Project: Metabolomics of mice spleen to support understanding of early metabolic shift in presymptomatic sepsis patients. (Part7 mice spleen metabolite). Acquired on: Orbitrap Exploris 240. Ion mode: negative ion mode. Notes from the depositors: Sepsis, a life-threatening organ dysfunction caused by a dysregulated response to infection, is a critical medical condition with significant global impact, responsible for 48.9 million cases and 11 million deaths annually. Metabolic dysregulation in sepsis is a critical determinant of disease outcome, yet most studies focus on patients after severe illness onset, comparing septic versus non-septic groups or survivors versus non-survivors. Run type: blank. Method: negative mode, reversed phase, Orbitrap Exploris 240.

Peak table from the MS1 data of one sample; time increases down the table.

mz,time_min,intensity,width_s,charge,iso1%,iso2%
557.813,8.39,3.3e4,6,-,-,-
475.780,8.39,3.2e4,9,-,-,-
406.862,8.39,2.5e4,8,-,-,-
238.858,8.40,5.1e4,41,-,-,-
289.895,8.40,4.6e4,63,-,-,-
209.919,8.40,4.1e4,7,-,-,-
766.695,8.40,3.3e4,14,-,-,-
162.933,8.40,3.3e4,12,-,-,-
357.922,8.40,3.0e4,5,-,-,-
209.923,8.41,6.9e4,36,-,-,-
437.221,8.41,6.3e4,3,-,-,-
654.805,8.41,4.3e4,30,-,-,-
355.849,8.41,3.6e4,16,-,-,-
141.868,8.41,3.4e4,7,-,-,-
288.936,8.41,3.2e4,23,-,-,-
666.767,8.41,2.6e4,13,-,-,-
488.808,8.41,2.2e4,3,-,-,-
316.948,8.43,9.5e4,90,-,-,-
93.909,8.43,5.5e4,44,-,-,-
212.921,8.43,5.1e4,16,-,-,-
384.874,8.43,3.3e4,7,-,-,-
602.765,8.43,2.8e4,5,-,-,-
130.984,8.43,2.8e4,9,-,-,-
217.873,8.43,2.5e4,3,-,-,-
102.934,8.44,6.8e4,11,-,-,-
468.817,8.44,3.5e4,7,-,-,-
186.934,8.44,3.2e4,25,-,-,-
339.881,8.44,2.4e4,7,-,-,-
216.883,8.45,8.5e4,50,-,-,-
586.818,8.46,5.8e4,24,-,-,-
477.778,8.46,4.2e4,5,-,-,-
594.838,8.46,4.2e4,18,-,-,-
616.769,8.46,3.7e4,18,-,-,-
132.923,8.46,3.4e4,22,-,-,-
608.736,8.46,3.1e4,3,-,-,-
598.779,8.46,3.0e4,9,-,-,-
94.917,8.46,2.9e4,11,-,-,-
480.793,8.46,2.5e4,4,-,-,-
191.946,8.46,2.5e4,5,-,-,-
275.879,8.46,2.4e4,7,-,-,-
299.234,8.47,9.4e4,3,-,-,-
214.926,8.47,3.4e4,6,-,-,-
216.870,8.47,3.3e4,7,-,-,-
180.919,8.47,3.3e4,19,-,-,-
124.891,8.47,3.3e4,7,-,-,-
778.711,8.47,3.0e4,6,-,-,-
178.911,8.48,4.6e4,59,-,-,-
669.749,8.48,4.1e4,26,-,-,-
262.858,8.48,3.3e4,24,-,-,-
236.879,8.48,3.3e4,9,-,-,-
114.949,8.48,3.0e4,7,-,-,-
320.834,8.48,2.9e4,4,-,-,-
146.931,8.49,6.2e4,67,-,-,-
187.873,8.49,3.2e4,14,-,-,-
450.842,8.49,2.5e4,6,-,-,-
387.287,8.50,5.4e4,3,-,-,-
348.839,8.50,3.7e4,22,-,-,-
582.881,8.50,3.6e4,26,-,-,-
306.859,8.50,2.8e4,5,-,-,-
75.009,8.50,2.6e4,6,-,-,-
242.887,8.51,8.8e4,59,-,-,-
281.902,8.51,7.2e4,44,-,-,-
88.933,8.51,6.4e4,27,-,-,-
193.857,8.51,6.2e4,36,-,-,-
241.914,8.51,5.2e4,9,-,-,-
147.947,8.51,4.8e4,22,-,-,-
222.901,8.51,4.8e4,55,-,-,-
615.041,8.51,4.8e4,3,-,-,-
143.932,8.51,4.4e4,65,-,-,-
146.884,8.51,3.7e4,9,-,-,-
679.706,8.51,3.3e4,9,-,-,-
172.894,8.53,6.3e4,57,-,-,-
539.826,8.53,3.5e4,11,-,-,-
187.889,8.53,3.4e4,18,-,-,-
318.872,8.53,3.3e4,9,-,-,-
182.902,8.53,2.6e4,11,-,-,-
386.859,8.53,2.2e4,4,-,-,-
446.906,8.54,6.5e4,60,-,-,-
117.000,8.54,3.2e4,17,-,-,-
333.864,8.54,2.6e4,7,-,-,-
175.910,8.55,4.4e4,63,-,-,-
256.867,8.55,4.3e4,42,-,-,-
216.871,8.55,4.0e4,5,-,-,-
285.853,8.55,3.7e4,23,-,-,-
357.922,8.55,3.3e4,15,-,-,-
402.851,8.55,3.2e4,25,-,-,-
274.960,8.55,2.8e4,16,-,-,-
181.908,8.55,2.6e4,9,-,-,-
439.889,8.56,6.7e4,61,-,-,-
178.904,8.56,4.2e4,60,-,-,-
309.153,8.56,3.9e4,15,-,-,-
672.780,8.56,3.2e4,3,-,-,-
218.952,8.56,3.2e4,5,-,-,-
299.825,8.56,2.6e4,17,-,-,-
219.869,8.56,2.2e4,5,-,-,-
579.058,8.57,5.3e4,7,-,-,-
390.872,8.57,4.3e4,38,-,-,-
134.988,8.57,2.7e4,14,-,-,-
382.131,8.58,7.6e4,7,-,-,-
433.128,8.58,7.4e4,5,-,-,-
